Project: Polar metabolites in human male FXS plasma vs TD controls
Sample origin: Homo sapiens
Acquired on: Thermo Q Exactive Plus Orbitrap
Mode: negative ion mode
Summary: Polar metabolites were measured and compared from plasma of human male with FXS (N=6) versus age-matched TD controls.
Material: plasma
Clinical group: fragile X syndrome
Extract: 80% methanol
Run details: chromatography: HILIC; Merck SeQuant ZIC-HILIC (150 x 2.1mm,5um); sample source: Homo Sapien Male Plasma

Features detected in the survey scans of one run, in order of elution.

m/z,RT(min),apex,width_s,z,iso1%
375.120,2.29,3.3e5,9,-,-
262.620,2.29,2.8e5,7,-,-
186.924,2.29,2.3e5,7,-,-
212.094,2.29,2.3e5,6,-,-
190.050,2.29,1.5e5,6,-,-
764.565,2.29,1.3e5,14,-,-
299.223,2.29,1.2e5,10,-,-
149.107,2.29,1.1e5,6,-,-
363.182,2.29,6.5e4,9,-,-
309.207,2.30,4.0e5,13,1,26
263.129,2.30,2.6e5,7,-,-
488.193,2.30,9.8e4,7,-,-
636.322,2.30,9.6e4,7,-,-
446.291,2.30,6.9e4,10,-,-
141.091,2.32,7.8e5,10,-,-
129.091,2.32,6.4e5,11,-,-
120.065,2.32,4.7e5,58,-,-
259.181,2.32,2.1e5,13,2,48
205.098,2.32,1.6e5,6,-,-
381.146,2.32,1.5e5,6,-,-
529.298,2.32,1.4e5,11,-,-
253.181,2.32,7.0e4,7,-,-
631.242,2.32,3.7e5,9,1,37
329.176,2.32,2.8e5,10,1,19
549.217,2.32,1.5e5,10,1,31
407.243,2.32,6.5e4,10,-,-
519.370,2.34,2.9e5,15,1,32
331.192,2.34,2.9e5,9,1,19
391.226,2.34,1.5e5,21,-,-
415.140,2.34,1.3e5,9,-,-
216.981,2.34,1.2e5,6,-,-
137.939,2.34,1.0e5,10,-,-
451.247,2.34,7.5e4,13,-,-
301.181,2.34,7.3e4,9,-,-
347.223,2.34,6.6e4,17,-,-
447.130,2.34,1.2e5,10,-,-
415.226,2.34,1.2e5,17,-,-
343.140,2.34,1.0e5,11,-,-
495.298,2.34,6.3e4,10,-,-
207.012,2.36,3.0e5,9,-,-
269.151,2.36,1.8e5,7,-,-
234.109,2.36,9.5e4,6,-,-
243.033,2.36,7.9e4,9,-,-
264.626,2.36,6.8e4,6,-,-
297.171,2.36,6.5e4,10,-,-
285.207,2.37,2.0e5,9,1,14
350.151,2.37,7.5e4,9,-,-
514.285,2.37,7.4e4,9,-,-
171.102,2.39,2.7e5,24,-,-
528.264,2.39,2.5e5,7,1,34
295.192,2.39,1.7e5,9,-,-
232.059,2.39,1.6e5,9,-,-
238.128,2.39,1.4e5,13,-,-
249.186,2.39,1.2e5,7,-,-
476.195,2.39,7.4e4,7,-,-
425.231,2.39,6.3e5,7,1,21
462.178,2.39,3.2e5,7,1,27
335.223,2.39,1.0e5,20,-,-
238.595,2.39,9.6e4,6,-,-
333.207,2.39,8.5e4,17,-,-
277.129,2.39,7.7e4,10,-,-
365.234,2.39,7.4e4,10,-,-
478.199,2.39,6.9e4,7,-,-
517.354,2.39,6.6e4,10,-,-
353.234,2.39,6.6e4,14,-,-
138.055,2.41,8.0e5,10,-,-
283.192,2.41,2.5e5,6,-,-
431.230,2.41,2.3e5,6,1,24
206.082,2.41,1.9e5,9,-,-
215.092,2.41,1.9e5,10,-,-
297.207,2.41,1.7e5,10,1,19
108.044,2.41,1.7e5,36,-,-
307.192,2.41,1.2e5,10,-,-
325.202,2.41,1.2e5,7,-,-
265.072,2.41,1.2e5,6,-,-
153.091,2.41,1.1e5,10,-,-
300.112,2.41,1.1e5,7,-,-
327.218,2.41,1.0e5,9,-,-
155.070,2.41,9.9e4,11,-,-
259.119,2.41,9.0e4,10,-,-
297.125,2.41,8.9e4,10,-,-
199.097,2.41,8.5e4,9,-,-
231.113,2.41,7.7e4,7,-,-
509.276,2.41,7.5e4,13,-,-
231.088,2.41,7.1e4,9,-,-
187.097,2.41,6.9e4,6,-,-
231.168,2.41,6.7e4,7,-,-
236.134,2.41,6.5e4,4,-,-
301.120,2.41,4.3e5,5,1,16
481.245,2.41,1.9e5,6,1,32
223.134,2.41,1.7e5,5,-,-
615.246,2.41,1.1e5,7,1,38
323.187,2.41,9.6e4,7,-,-
269.176,2.41,9.2e4,7,-,-
467.266,2.41,9.1e4,7,-,-
302.661,2.41,8.7e4,6,-,-
445.208,2.41,7.9e4,7,-,-
521.349,2.41,7.1e4,4,-,-
351.218,2.41,6.4e4,9,-,-
474.177,2.41,6.3e4,6,-,-
464.302,2.43,4.1e5,6,1,36
123.044,2.43,2.3e5,19,-,-
447.276,2.43,2.1e5,6,1,29
376.226,2.43,2.0e5,6,1,22
174.022,2.43,1.9e5,11,-,-
149.060,2.43,1.8e5,7,-,-
255.114,2.43,1.6e5,14,-,-
213.963,2.43,1.2e5,7,-,-
347.163,2.43,1.1e5,5,-,-
236.093,2.43,1.1e5,6,-,-
321.171,2.43,9.4e4,7,-,-
221.074,2.43,9.2e4,4,-,-
154.086,2.43,9.2e4,11,-,-
273.125,2.43,8.9e4,6,-,-
305.176,2.43,6.5e4,6,-,-
271.192,2.43,6.4e4,6,-,-
479.229,2.43,6.4e4,7,-,-
315.135,2.43,6.3e4,4,-,-
378.242,2.44,6.3e5,6,1,22
539.250,2.44,5.0e5,6,1,35
511.292,2.44,4.8e5,6,1,31
599.252,2.44,2.2e5,7,1,40
627.376,2.44,2.0e5,6,1,27
443.156,2.44,1.9e5,6,-,-
525.271,2.44,1.4e5,7,1,32
281.176,2.44,1.0e5,7,-,-
317.114,2.44,9.7e4,17,-,-
233.067,2.44,8.3e4,19,-,-
463.307,2.44,8.0e4,7,-,-
257.176,2.46,2.5e5,6,1,21
252.100,2.46,2.1e5,13,-,-
218.996,2.46,1.6e5,9,-,-
329.115,2.46,9.4e4,14,-,-
126.019,2.46,8.9e4,6,-,-
84.027,2.46,7.9e4,6,-,-
229.062,2.46,6.3e4,7,-,-
345.156,2.46,4.3e5,30,1,20
505.209,2.46,2.2e5,9,1,30
222.897,2.48,4.0e5,10,-,-
224.894,2.48,3.8e5,10,-,-
166.887,2.48,1.6e5,9,-,-
96.984,2.48,8.3e4,6,-,-
126.055,2.48,7.1e4,22,-,-
266.090,2.48,6.5e4,7,-,-
122.897,2.51,5.8e5,11,-,-
206.996,2.51,4.5e5,16,-,-
173.990,2.51,2.7e5,10,-,-
144.045,2.51,1.0e5,9,-,-
137.023,2.53,1.9e5,16,-,-
226.891,2.53,1.2e5,6,-,-
151.039,2.53,1.1e5,128,-,-
312.506,2.53,6.9e4,20,-,-
202.073,2.55,4.7e5,9,-,-
76.003,2.55,4.1e5,9,-,-
135.066,2.55,3.3e5,7,-,-
162.078,2.55,3.1e5,7,-,-
228.089,2.55,2.7e5,6,-,-
191.093,2.55,2.2e5,9,-,-
98.035,2.55,1.7e5,14,-,-
187.073,2.55,1.1e5,6,-,-
117.045,2.55,9.9e4,7,-,-
90.970,2.55,9.9e4,40,-,-
108.032,2.55,9.5e4,9,-,-
165.066,2.55,8.7e4,86,-,-
189.089,2.55,8.4e4,6,-,-
122.054,2.55,7.6e4,10,-,-
227.068,2.55,7.5e4,7,-,-
186.041,2.55,6.7e4,6,-,-
198.078,2.58,5.9e5,10,-,-
144.056,2.58,5.7e5,17,-,-
172.062,2.58,5.3e5,7,-,-
119.024,2.58,4.0e5,9,-,-
213.089,2.58,3.9e5,16,-,-
210.078,2.58,3.6e5,10,-,-
116.024,2.58,3.3e5,9,-,-
183.067,2.58,3.2e5,9,-,-
161.082,2.58,3.0e5,9,-,-
89.013,2.58,3.0e5,9,-,-
158.046,2.58,2.9e5,9,-,-
214.073,2.58,2.9e5,10,-,-
200.093,2.58,2.7e5,10,-,-
146.024,2.58,2.6e5,19,-,-
156.056,2.58,2.6e5,9,-,-
174.066,2.58,2.2e5,17,-,-
155.035,2.58,2.1e5,7,-,-
169.051,2.58,2.0e5,7,-,-
147.030,2.58,2.0e5,9,-,-
204.088,2.58,1.9e5,14,-,-
142.040,2.58,1.9e5,9,-,-
242.105,2.58,1.7e5,5,-,-
148.062,2.58,1.7e5,14,-,-
158.035,2.58,1.6e5,9,-,-
176.082,2.58,1.6e5,9,-,-
203.057,2.58,1.5e5,7,-,-
185.046,2.58,1.5e5,16,-,-
172.051,2.58,1.5e5,7,-,-
199.073,2.58,1.5e5,9,-,-
188.093,2.58,1.4e5,10,-,-
205.073,2.58,1.4e5,16,-,-
115.029,2.58,1.3e5,7,-,-
201.089,2.58,1.3e5,7,-,-
119.043,2.58,1.3e5,7,-,-
212.057,2.58,1.2e5,6,-,-
197.083,2.58,1.2e5,7,-,-
158.054,2.58,1.1e5,11,-,-
178.073,2.58,1.1e5,6,-,-
147.055,2.58,1.0e5,10,-,-
249.926,2.58,1.0e5,19,-,-
123.030,2.58,9.8e4,7,-,-
218.068,2.58,9.3e4,7,-,-
149.054,2.58,8.9e4,14,-,-
106.036,2.58,8.8e4,6,-,-
190.061,2.58,8.6e4,7,-,-
144.019,2.58,8.4e4,7,-,-
231.100,2.58,7.7e4,6,-,-
137.071,2.58,7.3e4,13,-,-
240.100,2.58,7.2e4,9,-,-
187.097,2.58,7.1e4,11,-,-
136.014,2.58,7.0e4,9,-,-
174.041,2.58,6.9e4,6,-,-
160.070,2.58,6.5e4,7,-,-
312.004,2.60,2.0e5,20,-,-
149.035,2.60,1.2e5,7,-,-
311.507,2.60,1.2e5,23,-,-
215.056,2.60,1.0e5,17,-,-
165.055,2.60,9.5e4,17,-,-
96.044,2.60,8.8e4,9,-,-
820.569,2.60,8.2e4,17,-,-
171.011,2.62,1.6e5,13,-,-
247.929,2.62,9.9e4,20,-,-
155.107,2.62,9.8e4,16,-,-
117.055,2.62,7.1e4,10,-,-
161.986,2.65,7.1e5,12,-,-
311.006,2.65,4.5e5,21,-,-
212.002,2.65,2.2e5,10,-,-
127.075,2.65,1.1e5,63,-,-
266.018,2.65,7.9e4,13,-,-
131.070,2.70,1.5e5,29,-,-
189.041,2.70,6.6e4,7,-,-
93.000,2.72,2.3e5,19,-,-
92.020,2.72,2.0e5,17,-,-
93.018,2.72,1.3e5,14,-,-
164.034,2.72,6.7e4,12,-,-
74.989,2.74,7.4e5,14,-,-
173.986,2.74,1.3e5,10,-,-
103.998,2.74,8.6e4,12,-,-
127.039,2.74,8.2e4,23,-,-
220.101,2.74,6.8e4,56,-,-
573.036,2.77,2.1e5,20,-,-
158.081,2.77,9.1e4,50,-,-
152.034,2.77,7.2e4,12,-,-
575.032,2.77,8.1e4,23,-,-
226.018,2.79,2.2e5,10,1,16
167.107,2.79,6.4e4,7,-,-
242.013,2.82,8.4e4,12,-,-
218.068,2.82,7.9e4,29,-,-
100.984,2.82,7.7e4,65,-,-
241.120,2.82,6.9e4,47,-,-
168.049,2.82,6.8e4,14,-,-
109.028,2.84,6.9e5,9,-,-
189.985,2.84,8.1e4,6,-,-
286.014,2.85,1.3e5,19,-,-
98.035,2.86,1.0e5,20,-,-
97.003,2.86,9.7e4,19,-,-
94.040,2.86,8.2e4,9,-,-
73.016,2.86,7.8e4,6,-,-
137.046,2.86,6.4e4,14,-,-
209.045,2.89,1.2e5,30,-,-
98.948,2.91,2.0e5,7,-,-
148.039,2.91,1.7e5,22,-,-
162.041,2.91,7.6e4,13,-,-
139.014,2.91,6.8e4,6,-,-
93.044,2.91,6.3e4,22,-,-
116.927,2.94,7.8e5,161,-,-
101.060,2.94,3.4e5,67,-,-
187.097,2.94,7.8e4,12,-,-
103.998,2.94,7.3e4,12,-,-
149.071,2.94,6.9e4,10,-,-
120.065,2.96,4.8e5,161,-,-
143.070,2.96,1.3e5,56,-,-
117.927,2.96,1.0e5,114,-,-
206.046,2.96,8.9e4,45,-,-
144.066,2.96,7.9e4,23,-,-
170.046,2.96,7.7e4,16,-,-
194.905,2.98,7.7e5,125,-,-
162.019,2.98,2.1e5,13,-,-
134.060,2.98,2.1e5,23,-,-
97.065,2.98,1.5e5,27,-,-
158.054,2.98,9.8e4,17,-,-
126.055,2.98,9.7e4,62,-,-
152.034,2.98,9.6e4,20,-,-
130.050,2.98,8.1e4,72,-,-
92.032,2.98,8.0e4,10,-,-
96.044,2.98,7.9e4,23,-,-
294.179,2.98,7.5e4,162,-,-
115.050,3.01,1.3e5,9,-,-
147.055,3.01,1.1e5,9,-,-
137.071,3.01,9.2e4,13,-,-
203.057,3.01,8.8e4,29,-,-
122.054,3.01,8.6e4,7,-,-
144.019,3.01,8.5e4,9,-,-
189.041,3.01,8.2e4,17,-,-
123.901,3.03,7.9e4,58,-,-
156.066,3.03,7.9e4,39,-,-
95.013,3.03,7.2e4,53,-,-
154.983,3.03,6.3e4,12,-,-
190.054,3.06,1.3e5,26,-,-
192.981,3.06,1.2e5,10,-,-
352.016,3.06,1.3e5,23,-,-
516.014,3.08,3.8e5,15,-,-
188.035,3.08,1.7e5,23,-,-
518.011,3.08,1.3e5,16,1,29
84.027,3.10,1.0e5,40,-,-
298.157,3.10,9.6e4,75,-,-
197.083,3.10,8.1e4,22,-,-
106.048,3.10,7.6e4,14,-,-
107.049,3.10,7.2e4,19,-,-
119.043,3.10,6.9e4,7,-,-
517.017,3.11,8.3e4,19,-,-
144.045,3.13,1.3e5,27,-,-
121.059,3.13,7.5e4,22,-,-
117.045,3.13,7.1e4,16,-,-
122.054,3.13,6.4e4,20,-,-
79.956,3.15,4.6e5,22,-,-
130.065,3.15,1.1e5,14,-,-
137.046,3.15,8.5e4,6,-,-
149.054,3.15,7.0e4,22,-,-
327.180,3.15,6.3e4,119,-,-
121.028,3.18,3.1e5,142,-,-
137.007,3.18,1.4e5,13,-,-
217.072,3.18,7.3e4,36,-,-
386.955,3.18,7.3e4,16,-,-
94.976,3.18,6.9e4,12,-,-
130.929,3.20,6.4e5,13,-,-
265.148,3.20,3.8e5,121,1,15
86.939,3.20,2.7e5,12,-,-
145.061,3.20,1.9e5,35,-,-
204.981,3.20,1.3e5,10,-,-
118.058,3.20,7.8e4,19,-,-
139.974,3.20,6.7e4,9,-,-
158.054,3.22,9.6e4,17,-,-
125.071,3.22,7.8e4,9,-,-
178.073,3.22,7.5e4,12,-,-
169.061,3.22,7.0e4,22,-,-
111.044,3.22,6.9e4,13,-,-
84.044,3.22,6.3e4,9,-,-
162.041,3.25,6.9e4,10,-,-
185.111,3.27,1.2e5,278,-,-
188.002,3.27,1.1e5,12,-,-
188.071,3.30,7.9e5,16,-,-
259.010,3.30,6.2e5,14,-,-
541.266,3.30,1.6e5,40,1,31
186.113,3.30,1.3e5,26,-,-
164.034,3.30,7.5e4,46,-,-
168.049,3.30,7.3e4,22,-,-
134.972,3.30,6.7e4,20,-,-
238.108,3.32,2.0e5,108,-,-
129.031,3.32,1.2e5,78,-,-
172.051,3.32,1.1e5,13,-,-
149.986,3.32,1.0e5,14,-,-
255.160,3.32,8.9e4,41,-,-
190.061,3.32,8.3e4,29,-,-
144.019,3.32,8.1e4,16,-,-
260.007,3.32,6.8e4,10,-,-
259.512,3.32,1.3e5,13,-,-
124.990,3.34,2.3e5,13,-,-
96.959,3.34,8.2e4,12,-,-
115.029,3.34,7.9e4,13,-,-
96.044,3.34,7.6e4,19,-,-
189.041,3.34,6.5e4,9,-,-
176.038,3.37,3.6e5,17,-,-
216.033,3.37,2.9e5,13,-,-
144.066,3.37,1.8e5,30,-,-
131.043,3.37,8.5e4,9,-,-
139.003,3.37,7.9e4,92,-,-
151.050,3.39,5.3e5,17,-,-
202.050,3.39,2.8e5,14,-,-
199.018,3.39,1.2e5,14,-,-
253.145,3.39,8.2e4,32,-,-
174.961,3.39,7.4e4,27,-,-
90.970,3.42,7.9e4,24,-,-
107.049,3.42,6.5e4,20,-,-
331.061,3.42,6.9e4,16,-,-
164.071,3.44,6.5e4,10,-,-
150.041,3.44,6.5e4,10,-,-
213.998,3.46,8.7e4,10,-,-
100.998,3.46,7.4e4,7,-,-
220.976,3.49,8.2e4,13,-,-
94.976,3.49,7.5e4,29,-,-
162.041,3.49,7.2e4,14,-,-
154.983,3.49,6.7e4,16,-,-
195.905,3.51,1.3e5,70,-,-
187.073,3.51,9.9e4,22,-,-
149.071,3.51,9.8e4,7,-,-
106.043,3.51,7.5e4,7,-,-
239.092,3.56,3.0e5,29,-,-
251.013,3.56,2.1e5,16,2,27
148.014,3.56,1.8e5,272,-,-
154.086,3.56,8.3e4,65,-,-
137.035,3.61,6.7e5,29,-,-
